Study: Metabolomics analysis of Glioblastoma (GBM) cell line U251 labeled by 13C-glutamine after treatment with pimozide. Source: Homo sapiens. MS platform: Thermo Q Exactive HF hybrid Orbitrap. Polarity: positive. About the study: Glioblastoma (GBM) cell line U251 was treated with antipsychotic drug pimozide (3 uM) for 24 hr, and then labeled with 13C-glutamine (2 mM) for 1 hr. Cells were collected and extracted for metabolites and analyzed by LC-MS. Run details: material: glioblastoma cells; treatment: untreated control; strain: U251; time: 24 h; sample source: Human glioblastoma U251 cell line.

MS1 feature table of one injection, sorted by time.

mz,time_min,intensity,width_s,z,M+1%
124.047,4.18,1.5e5,10,-,-
494.295,4.18,1.9e5,12,-,-
404.227,4.18,1.8e5,21,-,-
147.044,4.19,8.7e5,11,-,-
406.242,4.19,1.9e5,25,-,-
91.054,4.19,5.1e5,11,-,-
438.268,4.19,3.8e5,24,1,25
121.064,4.19,1.5e5,10,-,-
448.253,4.19,1.5e5,14,-,-
618.173,4.20,7.6e5,16,-,-
454.264,4.20,5.5e5,12,-,-
392.227,4.20,4.3e5,26,-,-
635.139,4.20,3.6e5,15,-,-
204.063,4.20,1.7e5,10,-,-
420.258,4.20,1.6e5,20,-,-
466.264,4.20,4.7e5,10,1,27
380.227,4.20,3.9e5,31,-,-
436.253,4.20,2.1e5,16,-,-
186.034,4.22,2.5e5,25,-,-
376.232,4.22,1.8e5,34,-,-
87.100,4.22,6.6e5,11,-,-
524.306,4.22,2.3e5,10,-,-
640.155,4.22,1.6e5,15,-,-
362.216,4.23,1.6e5,33,-,-
450.269,4.23,2.9e5,21,1,28
468.279,4.23,2.1e5,11,-,-
615.156,4.23,2.6e5,14,-,-
512.306,4.24,2.5e5,12,1,28
402.356,4.24,2.2e5,1,1,24
394.242,4.24,2.1e5,34,1,26
480.279,4.24,1.6e5,10,-,-
455.267,4.24,1.5e5,10,-,-
510.290,4.24,1.4e5,14,-,-
247.155,4.24,3.2e5,5,-,-
174.022,4.25,2.6e5,2,-,-
248.148,4.26,1.8e5,8,-,-
310.590,4.26,1.7e5,14,-,-
184.133,4.27,1.6e5,2,-,-
116.143,4.28,2.5e5,2,-,-
619.175,4.28,1.7e5,16,-,-
260.185,4.28,2.2e5,1,-,-
286.310,4.28,1.7e5,1,-,-
312.099,4.28,1.6e5,14,-,-
258.278,4.28,7.6e5,1,1,16
128.107,4.28,6.0e5,2,1,10
330.336,4.29,1.7e5,1,-,-
302.304,4.29,3.8e5,1,1,18
236.167,4.30,7.5e5,1,-,-
272.258,4.30,3.3e5,1,1,12
146.154,4.30,2.4e5,2,-,-
307.121,4.30,1.5e5,1,-,-
246.242,4.32,3.3e5,1,1,21
332.188,4.32,2.1e5,4,1,24
74.167,4.32,1.9e5,2,-,-
221.148,4.32,1.0e6,2,1,9
232.136,4.33,4.4e5,3,1,14
308.085,4.33,3.0e5,6,-,-
260.167,4.34,1.8e5,4,-,-
261.073,4.36,1.5e5,4,-,-
170.117,4.37,3.5e5,28,-,-
188.128,4.37,2.8e5,27,-,-
210.110,4.37,1.7e5,11,-,-
84.081,4.40,4.2e5,26,-,-
246.152,4.40,1.1e6,5,1,12
202.180,4.40,3.3e5,17,-,-
60.081,4.40,1.6e5,10,-,-
282.119,4.41,2.9e5,15,-,-
218.121,4.43,2.4e5,5,-,-
453.170,4.43,2.0e5,13,-,-
308.089,4.44,2.2e5,8,-,-
267.120,4.44,1.9e5,5,-,-
415.192,4.44,1.7e5,2,-,-
290.141,4.44,1.5e5,4,-,-
341.156,4.44,1.8e5,30,-,-
141.958,4.44,1.6e5,23,-,-
329.156,4.45,3.6e5,28,-,-
304.065,4.45,3.5e5,10,-,-
231.083,4.45,1.5e5,3,-,-
327.140,4.46,1.5e5,9,-,-
239.175,4.46,1.6e5,4,-,-
144.065,4.46,5.4e5,4,-,-
192.068,4.46,1.2e6,3,1,10
150.058,4.46,2.2e5,3,-,-
665.124,4.46,1.7e5,3,-,-
174.058,4.46,1.7e5,3,-,-
160.133,4.47,1.1e6,5,1,10
60.081,4.47,2.8e5,4,-,-
214.050,4.47,2.6e5,3,-,-
269.136,4.47,1.8e5,29,-,-
345.061,4.48,1.9e5,9,-,-
105.104,4.48,8.0e5,9,-,-
106.111,4.48,3.9e5,9,-,-
360.032,4.48,2.6e5,9,-,-
366.039,4.49,2.7e5,13,-,-
103.806,4.49,1.6e5,3,-,-
104.408,4.49,1.6e5,3,-,-
143.118,4.49,8.0e5,4,-,-
60.081,4.49,3.0e5,9,-,-
324.081,4.49,2.2e5,9,-,-
147.030,4.50,1.2e6,7,-,-
